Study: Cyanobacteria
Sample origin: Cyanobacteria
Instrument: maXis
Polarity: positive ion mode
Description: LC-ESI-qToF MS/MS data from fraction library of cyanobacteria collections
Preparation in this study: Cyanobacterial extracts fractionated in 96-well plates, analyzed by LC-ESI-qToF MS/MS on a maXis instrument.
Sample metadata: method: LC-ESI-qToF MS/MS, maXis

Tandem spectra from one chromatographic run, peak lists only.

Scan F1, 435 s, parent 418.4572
mz,intensity
131.086,100
73.028,95
383.337,90
111.041,85
381.714,85
304.231,81
376.156,81
133.102,80
384.272,80
398.353,80
301.240,78
355.101,78
166.030,75
353.266,75

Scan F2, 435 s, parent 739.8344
mz,intensity
331.205,100
246.109,86
377.208,66
359.194,65
418.242,60
584.363,60
373.212,58
218.121,52
368.261,38
263.142,38
247.112,36
576.456,34
208.170,30
262.142,30

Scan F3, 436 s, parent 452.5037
mz,intensity
207.173,100
450.291,74
133.086,72
133.102,69
443.698,67
105.067,66
139.088,63
351.186,61
437.284,61
161.140,60
383.272,60
189.160,59
263.195,59
389.296,59

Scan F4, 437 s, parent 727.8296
mz,intensity
331.202,100
210.187,89
490.289,89
246.110,74
247.117,67
200.108,47
606.308,38
700.464,38
228.099,37
699.466,34
725.413,33
140.146,32
218.121,31
225.211,28

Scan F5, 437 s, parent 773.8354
mz,intensity
535.276,100
650.324,85
771.482,82
536.280,39
646.348,36
673.396,31
771.648,29
452.278,27
703.881,27
207.062,27
285.118,27
226.953,26
734.458,26
158.960,25

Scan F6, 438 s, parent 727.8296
mz,intensity
490.289,100
246.111,93
331.204,75
210.182,61
218.118,57
262.142,57
699.467,54
228.194,48
472.282,42
491.291,35
359.196,34
360.205,29
247.120,28
210.128,26

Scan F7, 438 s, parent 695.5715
mz,intensity
693.228,100
677.207,62
675.213,61
541.157,33
678.217,24
267.083,16
676.217,16
543.152,14
595.362,13
291.207,13
645.237,13
202.082,13
394.218,13
679.227,12

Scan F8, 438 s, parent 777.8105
mz,intensity
650.321,100
284.070,54
568.336,49
537.302,47
774.447,46
536.322,44
652.355,40
226.955,33
492.876,32
237.138,31
479.980,30
362.896,29
569.357,29
754.827,29

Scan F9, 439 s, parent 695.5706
mz,intensity
693.225,100
677.213,42
675.209,36
517.176,36
678.211,35
541.158,24
676.215,22
515.183,17
226.949,16
517.230,14
158.968,14
358.200,13
468.760,13
581.270,12

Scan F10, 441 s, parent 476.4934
mz,intensity
474.275,100
462.303,96
440.293,94
279.217,67
473.335,60
163.077,55
380.157,54
471.176,53
389.214,51
277.284,50
228.089,50
280.214,47
296.127,47
366.178,47

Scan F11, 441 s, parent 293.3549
mz,intensity
160.132,100
121.105,27
124.110,25
140.108,24
158.969,23
175.146,20
142.117,19
149.026,19
135.037,19
288.146,19
207.901,18
229.989,18
250.073,18
291.115,18

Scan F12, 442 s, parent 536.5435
mz,intensity
533.298,100
226.128,80
309.231,80
338.279,65
504.253,65
243.119,64
180.035,61
480.790,61
501.282,60
229.127,58
337.113,58
221.106,56
493.048,56
496.669,56

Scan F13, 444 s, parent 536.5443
mz,intensity
447.259,100
367.234,94
230.080,83
428.298,83
223.090,77
243.100,77
296.113,77
175.109,76
371.229,74
143.087,70
259.146,70
338.242,70
343.219,67
154.002,65

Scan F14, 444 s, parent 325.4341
mz,intensity
294.269,100
121.096,56
242.964,56
239.149,54
224.199,53
184.172,52
160.965,48
201.005,48
295.290,44
155.179,43
169.160,43
273.128,43
295.155,41
280.227,38

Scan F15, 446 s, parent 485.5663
mz,intensity
279.191,100
280.194,60
482.530,12
325.280,11
482.819,10
351.947,9
226.871,9
65.097,8
367.669,8
483.317,8
325.137,8
175.122,8
230.052,8
309.046,8

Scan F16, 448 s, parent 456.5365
mz,intensity
454.290,100
454.237,24
438.294,17
406.208,17
452.311,16
132.090,15
353.293,15
288.228,15
374.304,14
155.025,14
452.348,14
319.244,14
385.264,13
387.040,13

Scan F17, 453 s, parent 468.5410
mz,intensity
466.535,100
450.294,58
451.293,32
348.181,28
313.178,25
315.163,24
348.909,24
428.255,24
237.166,23
292.868,23
261.025,22
436.525,22
377.212,21
150.024,21

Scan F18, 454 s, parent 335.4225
mz,intensity
333.237,100
232.088,80
235.227,66
293.275,63
289.187,60
294.162,60
169.036,57
193.157,57
263.131,56
277.211,55
117.093,54
211.066,54
245.982,54
318.879,54

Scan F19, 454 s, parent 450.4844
mz,intensity
447.268,100
448.271,84
448.229,66
155.068,41
175.009,39
162.091,38
170.119,38
325.238,38
195.148,37
344.219,35
416.193,34
420.205,34
391.199,32
417.196,32

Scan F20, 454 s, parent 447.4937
mz,intensity
312.289,100
428.317,44
170.115,37
445.259,32
219.026,32
279.199,32
445.158,31
165.122,30
167.091,30
169.093,30
216.100,29
361.163,28
401.837,28
404.201,28

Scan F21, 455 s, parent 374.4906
mz,intensity
335.251,100
295.259,24
263.876,14
280.170,13
303.194,12
314.279,12
249.096,12
259.236,12
292.107,12
339.190,12
161.096,11
332.242,11
336.257,11
357.240,11

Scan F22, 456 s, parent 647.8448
mz,intensity
335.255,100
339.250,44
336.257,32
340.252,12
333.248,4

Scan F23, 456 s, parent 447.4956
mz,intensity
312.287,100
445.282,84
321.127,55
445.290,54
177.094,44
202.132,43
247.224,43
301.218,41
177.168,39
133.065,39
309.185,36
312.237,36
445.179,36
247.152,35

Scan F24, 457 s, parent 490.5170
mz,intensity
488.290,100
430.248,83
432.242,29
488.118,24
431.252,21
488.251,20
182.082,17
145.095,16
173.092,16
158.962,16
196.091,15
488.152,15
351.248,15
412.361,15

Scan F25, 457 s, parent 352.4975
mz,intensity
320.295,100
321.298,22
233.189,20
191.179,9
215.176,7
205.193,4
234.193,4

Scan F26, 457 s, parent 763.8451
mz,intensity
374.299,100
636.361,80
637.362,42
408.308,32
761.435,29
539.316,24
375.313,23
638.350,22
512.818,19
635.346,19
373.234,18
410.305,18
634.343,18
226.952,17

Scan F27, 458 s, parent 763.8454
mz,intensity
636.365,100
374.304,65
637.364,44
375.303,32
752.785,24
518.335,22
407.231,21
227.120,21
235.212,20
265.035,20
447.280,20
476.291,20
344.223,20
588.402,20

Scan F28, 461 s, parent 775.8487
mz,intensity
648.363,100
649.368,36
269.107,21
205.071,20
301.178,16
165.094,16
659.799,16
160.141,15
268.036,15
375.308,15
662.384,15
467.538,15
568.339,14
192.100,14

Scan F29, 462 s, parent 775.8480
mz,intensity
648.359,100
650.352,30
382.267,23
403.252,22
524.925,20
398.883,20
649.367,19
774.174,19
166.131,18
772.415,18
220.058,17
365.167,17
748.888,17
771.486,17

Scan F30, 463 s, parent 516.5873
mz,intensity
260.125,100
391.282,55
440.140,55
278.129,54
119.088,53
275.007,53
455.333,48
130.038,47
243.942,47
262.099,45
261.137,42
396.197,42
405.779,42
513.329,42

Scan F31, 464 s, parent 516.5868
mz,intensity
499.269,100
340.073,84
431.225,84
154.999,78
458.788,75
492.945,73
433.264,70
371.243,69
186.992,67
260.122,67
275.195,67
233.182,66
372.854,66
243.937,64

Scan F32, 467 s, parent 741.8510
mz,intensity
331.200,100
262.143,80
228.102,74
504.307,46
373.209,45
218.116,44
246.114,39
210.185,33
486.291,26
238.178,23
332.204,22
677.487,22
247.122,21
177.050,21

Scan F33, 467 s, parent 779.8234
mz,intensity
652.336,100
653.339,73
776.450,64
777.448,40
307.269,37
437.148,36
562.871,33
234.185,32
235.111,31
573.280,31
577.360,31
437.198,30
714.436,30
291.215,29

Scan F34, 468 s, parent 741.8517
mz,intensity
331.202,100
228.102,74
262.142,60
373.211,58
218.119,57
246.111,53
210.185,50
228.195,46
504.304,37
332.203,35
359.195,29
374.209,27
486.302,25
514.383,25

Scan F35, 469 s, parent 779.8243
mz,intensity
652.339,100
776.479,38
777.466,33
653.336,31
666.349,28
654.343,26
320.152,23
226.967,21
650.365,21
713.426,20
304.916,19
623.347,19
710.273,19
215.141,18

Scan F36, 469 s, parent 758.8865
mz,intensity
636.362,100
637.365,14
741.481,9
539.308,5
742.481,5

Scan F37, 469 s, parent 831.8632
mz,intensity
763.462,100
764.467,38
636.366,33
765.450,19
686.346,11
145.108,11
190.133,10
631.080,10
661.395,10
767.377,10
210.073,9
199.109,9
288.924,9
301.164,9

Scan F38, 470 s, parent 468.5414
mz,intensity
466.534,100
436.290,18
242.293,10
466.295,10
466.259,9
197.085,8
332.223,8
208.091,7
265.966,7
426.222,7
447.357,7
269.779,7
437.282,7
332.969,7

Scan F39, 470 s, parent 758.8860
mz,intensity
636.363,100
637.365,14
741.480,10
649.396,5
278.170,5
539.309,5
650.379,4

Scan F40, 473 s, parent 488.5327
mz,intensity
485.792,100
486.279,91
217.955,84
88.062,80
129.990,78
336.263,77
129.066,69
291.103,67
162.088,66
395.849,66
453.319,66
121.123,64
319.107,64
353.267,64

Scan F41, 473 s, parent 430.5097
mz,intensity
398.269,100
166.084,57
233.189,36
149.057,29
399.272,24
226.949,24
148.074,23
234.189,17
121.065,14
159.112,14
215.179,13
151.105,12
387.239,11
348.994,9

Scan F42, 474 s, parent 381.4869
mz,intensity
307.222,100
241.163,39
325.885,39
269.188,38
364.769,35
183.119,34
245.224,32
341.759,31
379.248,31
175.146,30
251.085,30
364.355,30
379.286,30
145.096,29

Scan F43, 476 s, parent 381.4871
mz,intensity
307.223,100
334.191,17
119.086,16
218.155,15
348.248,13
292.207,13
161.090,13
221.080,12
233.218,12
242.088,12
313.150,12
379.344,12
348.794,11
307.283,11

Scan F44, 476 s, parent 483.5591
mz,intensity
344.217,100
341.254,58
330.200,51
443.264,46
341.758,39
481.265,37
175.136,35
283.173,34
135.119,34
222.102,33
258.108,31
314.193,31
162.091,30
231.062,29

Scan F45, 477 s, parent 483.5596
mz,intensity
481.259,100
345.224,64
128.071,58
344.211,55
330.202,53
341.760,53
470.318,48
393.837,47
220.099,47
254.286,45
279.995,45
481.173,45
207.174,43
395.043,42

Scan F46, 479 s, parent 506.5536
mz,intensity
470.323,100
471.327,38
165.091,22
443.313,18
425.306,16
472.336,16
466.309,14
388.227,14
193.230,14
252.159,13
177.107,13
191.054,13
402.153,13
145.096,13

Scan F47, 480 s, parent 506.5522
mz,intensity
470.323,100
471.325,40
165.089,6
226.956,5
472.326,5
164.105,5
503.347,5

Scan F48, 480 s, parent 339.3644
mz,intensity
279.193,100
280.201,23
337.268,21
135.004,18
281.202,15
296.163,15
307.179,14
276.269,13
48.045,12
122.111,12
270.146,12
267.129,12
314.173,12
337.111,12

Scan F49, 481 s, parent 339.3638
mz,intensity
279.194,100
280.197,39
281.201,8
295.164,7
296.157,6
278.082,6
313.168,5
280.233,5
305.697,5
270.981,5
263.126,5
285.291,5
148.978,5
174.868,5

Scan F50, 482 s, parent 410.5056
mz,intensity
390.204,100
336.203,58
377.318,55
342.194,53
408.242,53
371.167,51
208.098,49
359.214,48
369.137,47
372.245,47
279.191,46
361.266,46
152.058,45
327.084,44

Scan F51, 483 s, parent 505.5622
mz,intensity
443.313,100
425.307,78
470.323,54
461.323,51
487.299,51
444.318,31
361.231,29
471.328,23
351.074,21
364.175,20
426.299,20
489.354,19
283.135,19
307.216,19

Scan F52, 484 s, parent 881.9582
mz,intensity
683.396,100
265.971,91
344.086,68
165.133,67
750.365,65
516.322,64
595.277,64
482.346,63
352.164,61
497.317,61
764.493,61
469.272,60
559.143,59
472.270,57

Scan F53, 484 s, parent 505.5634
mz,intensity
443.314,100
487.301,64
425.303,49
461.327,45
343.220,43
323.182,39
305.168,36
444.317,36
361.244,20
426.310,18
488.303,18
503.354,18
425.351,16
251.169,15

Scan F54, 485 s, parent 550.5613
mz,intensity
482.328,100
483.322,53
226.148,25
547.325,24
167.144,19
416.286,19
359.225,18
272.139,18
297.189,17
106.147,17
191.115,16
207.172,16
241.189,16
520.321,16

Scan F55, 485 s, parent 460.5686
mz,intensity
442.332,100
443.334,36
410.304,34
150.090,23
133.064,22
411.306,19
261.223,18
278.247,16
262.223,12
243.212,9
149.095,9
105.071,6
145.097,6
444.339,5

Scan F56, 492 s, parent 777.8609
mz,intensity
650.378,100
651.384,78
775.440,51
278.168,36
775.498,36
313.288,27
365.303,25
297.240,24
437.213,24
643.803,24
226.948,22
499.479,22
630.370,22
641.141,22

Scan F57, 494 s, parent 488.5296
mz,intensity
418.883,100
485.293,88
149.134,62
255.128,53
485.788,53
167.107,52
181.127,52
219.920,51
288.868,49
407.205,49
319.150,48
427.317,47
461.230,47
153.093,44

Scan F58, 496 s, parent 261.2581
mz,intensity
101.952,100
219.084,95
243.182,85
258.249,71
149.141,65
216.054,65
259.078,65
232.138,62
259.286,61
259.145,58
259.108,56
251.238,53
259.219,53

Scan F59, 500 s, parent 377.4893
mz,intensity
354.369,100
375.166,97
122.067,88
133.103,88
236.114,86
236.136,86
249.921,86
168.004,85
341.309,83
178.040,79
182.063,79
338.147,79
265.944,78
361.272,76

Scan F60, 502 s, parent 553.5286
mz,intensity
551.351,100
551.627,35
339.292,30
537.676,29
551.831,28
311.803,27
342.076,26
301.107,25
463.819,25
133.062,24
271.154,24
279.901,24
226.947,24
420.856,24

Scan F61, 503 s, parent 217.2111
mz,intensity
187.135,100
196.140,84
178.126,39
128.983,39
205.146,38
148.956,37
215.156,35
168.974,34
183.957,33
215.127,32
170.125,29
130.999,28
199.132,28
159.076,27

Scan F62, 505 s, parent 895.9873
mz,intensity
696.421,100
226.954,63
553.247,57
509.297,52
430.915,50
823.508,47
697.410,43
560.107,42
623.279,41
826.562,37
123.117,36
892.594,36
450.070,34
851.295,34

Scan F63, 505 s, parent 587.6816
mz,intensity
279.189,100
161.094,84
203.107,82
493.495,67
288.917,64
416.193,64
128.949,63
467.229,63
501.242,62
134.020,60
181.112,60
141.053,58
243.945,58
263.105,58

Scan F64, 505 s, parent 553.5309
mz,intensity
551.354,100
551.319,31
362.272,26
173.071,26
470.861,26
199.089,22
551.547,21
173.111,20
414.867,20
466.545,20
332.922,19
264.928,18
360.891,18
150.978,18

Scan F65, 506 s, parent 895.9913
mz,intensity
696.421,100
697.417,67
823.520,65
552.323,63
469.261,37
488.243,36
824.516,33
250.101,31
589.255,31
339.000,30
281.116,30
451.283,28
226.948,27
357.202,27

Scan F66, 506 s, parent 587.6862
mz,intensity
279.192,100
331.184,82
332.190,55
584.882,52
280.203,45
301.143,31
137.058,29
226.954,29
233.114,29
375.175,26
519.366,26
172.096,25
361.105,25
361.227,25

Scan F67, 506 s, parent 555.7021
mz,intensity
553.263,100
218.086,88
384.111,80
281.901,77
199.111,74
175.058,73
197.981,71
149.059,70
489.255,68
552.352,64
553.298,62
175.148,59
312.278,59
469.216,59

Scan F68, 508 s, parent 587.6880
mz,intensity
331.187,100
279.190,70
584.880,44
585.370,42
584.378,35
585.912,26
523.391,25
358.146,25
517.251,25
449.309,24
562.659,24
109.098,23
490.227,22
233.114,21

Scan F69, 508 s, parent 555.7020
mz,intensity
488.241,100
351.151,94
532.681,81
352.184,79
177.109,71
553.369,71
314.289,69
179.072,66
265.186,65
301.173,65
329.072,63
149.054,62
319.887,62
417.722,62

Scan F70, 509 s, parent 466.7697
mz,intensity
406.243,100
423.241,94
465.246,81
462.795,59
407.245,55
464.303,54
386.272,51
387.287,46
81.975,43
133.097,43
329.156,41
336.772,40
430.288,40
243.957,39

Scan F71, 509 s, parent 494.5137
mz,intensity
336.277,100
374.197,64
163.166,41
270.124,40
339.242,38
226.954,38
288.923,36
216.913,36
356.905,36
440.981,35
187.129,34
298.923,34
222.068,33
339.289,33

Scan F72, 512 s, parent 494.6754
mz,intensity
336.276,100
336.779,34
187.134,14
196.137,10
355.246,10
337.281,9
288.921,6
81.937,6
226.953,5
366.243,5
372.295,5
133.082,5
356.797,5
112.029,5

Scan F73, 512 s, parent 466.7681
mz,intensity
242.288,100
464.281,74
423.236,65
463.806,57
336.780,53
336.280,50
182.986,48
371.731,48
431.350,48
465.149,41
137.031,40
208.070,39
214.246,39
313.275,37

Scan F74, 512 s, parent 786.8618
mz,intensity
459.223,100
364.241,83
471.345,80
350.227,68
339.283,59
339.168,57
445.210,46
423.239,42
613.351,34
599.352,33
469.286,33
325.153,30
469.241,29
472.340,26

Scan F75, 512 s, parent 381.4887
mz,intensity
339.288,100
222.228,49
196.118,46
337.284,46
362.771,44
136.008,41
156.135,39
365.174,35
379.199,34
379.249,33
293.207,32
109.100,31
172.109,31
340.299,28

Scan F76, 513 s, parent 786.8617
mz,intensity
459.227,100
339.167,87
472.282,80
350.229,70
339.286,62
325.152,56
474.285,56
473.299,53
471.346,50
326.156,50
613.369,49
364.247,44
445.208,41
599.349,40

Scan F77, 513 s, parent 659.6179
mz,intensity
339.286,100
340.290,77
341.293,20
657.465,8
657.364,7
339.107,6
405.271,6
657.416,6
345.263,5
348.291,5
337.270,5
258.113,5
376.214,5
407.214,5

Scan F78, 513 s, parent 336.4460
mz,intensity
334.244,100
131.002,20
171.122,19
227.759,18
234.848,18
299.244,17
196.137,17
317.306,16
251.132,16
287.097,15
294.913,14
289.180,13
193.852,12
332.290,12

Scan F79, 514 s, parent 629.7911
mz,intensity
627.379,100
229.142,95
238.976,85
220.937,82
609.411,82
221.106,80
333.236,80
321.234,75
215.106,73
223.140,73
313.271,73
373.202,73
627.303,73
271.096,72

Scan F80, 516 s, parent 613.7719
mz,intensity
161.056,100
255.931,95
514.225,94
612.209,83
174.993,80
611.264,75
324.900,72
610.404,70
147.123,69
378.270,69
279.192,67
236.118,66
255.044,66
455.277,66

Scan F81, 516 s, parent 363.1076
mz,intensity
226.949,100
306.207,62
274.102,50
201.051,48
298.683,47
258.865,45
147.115,43
303.146,43
158.961,41
279.192,40
176.970,37
259.246,36
311.211,34
361.359,34

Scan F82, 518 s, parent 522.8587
mz,intensity
413.223,100
521.336,77
392.191,60
227.099,59
507.386,56
481.367,54
165.088,52
203.141,51
283.263,51
169.098,50
264.135,50
419.283,50
305.207,48
490.366,48

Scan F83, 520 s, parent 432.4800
mz,intensity
226.951,100
415.260,38
191.064,33
430.390,30
123.095,29
233.188,28
393.300,27
150.093,26
414.294,25
414.373,25
185.888,25
394.306,25
227.944,24
251.217,24

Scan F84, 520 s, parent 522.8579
mz,intensity
520.680,100
176.074,97
156.895,95
184.899,88
242.245,88
327.337,85
192.058,81
247.116,78
309.792,78
268.298,76
474.183,76
476.321,75
519.832,75
187.092,73

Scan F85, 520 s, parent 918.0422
mz,intensity
470.287,100
471.294,39
453.275,26
346.231,25
563.234,24
226.948,13
711.508,13
789.993,12
452.274,12
858.282,12
710.267,11
181.118,11
466.537,11
265.116,10

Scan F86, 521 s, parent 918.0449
mz,intensity
470.288,100
471.290,28
346.232,19
452.283,12
869.382,12
287.306,12
365.303,12
652.299,11
226.948,10
579.226,10
279.186,10
182.121,9
434.116,9
581.248,9

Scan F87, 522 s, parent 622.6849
mz,intensity
279.193,100
226.970,92
489.372,88
365.312,86
503.388,86
593.390,86
316.156,85
187.062,83
332.258,81
620.444,81
197.974,80
309.131,80
605.813,76
582.400,75

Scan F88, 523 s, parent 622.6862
mz,intensity
365.305,100
310.328,87
595.461,83
282.276,79
168.093,78
169.106,75
338.170,75
310.219,71
590.640,68
215.086,67
279.111,65
295.159,65
439.927,65
603.454,64

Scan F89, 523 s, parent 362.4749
mz,intensity
226.952,100
360.287,49
269.158,47
305.215,43
191.136,42
313.181,41
159.118,41
252.133,41
308.309,39
344.312,39
223.141,38
268.284,37
325.238,35
241.147,35

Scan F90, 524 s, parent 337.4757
mz,intensity
335.292,100
297.318,76
253.287,61
335.168,56
74.090,55
107.085,51
143.144,44
171.169,44
221.139,44
255.928,44
109.102,43
113.129,43
275.194,43
141.162,42

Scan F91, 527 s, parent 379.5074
mz,intensity
313.209,100
377.314,74
295.184,57
301.208,53
321.321,46
123.120,45
337.307,44
185.097,42
328.652,42
269.263,42
201.074,41
221.133,41
309.190,40
107.970,38
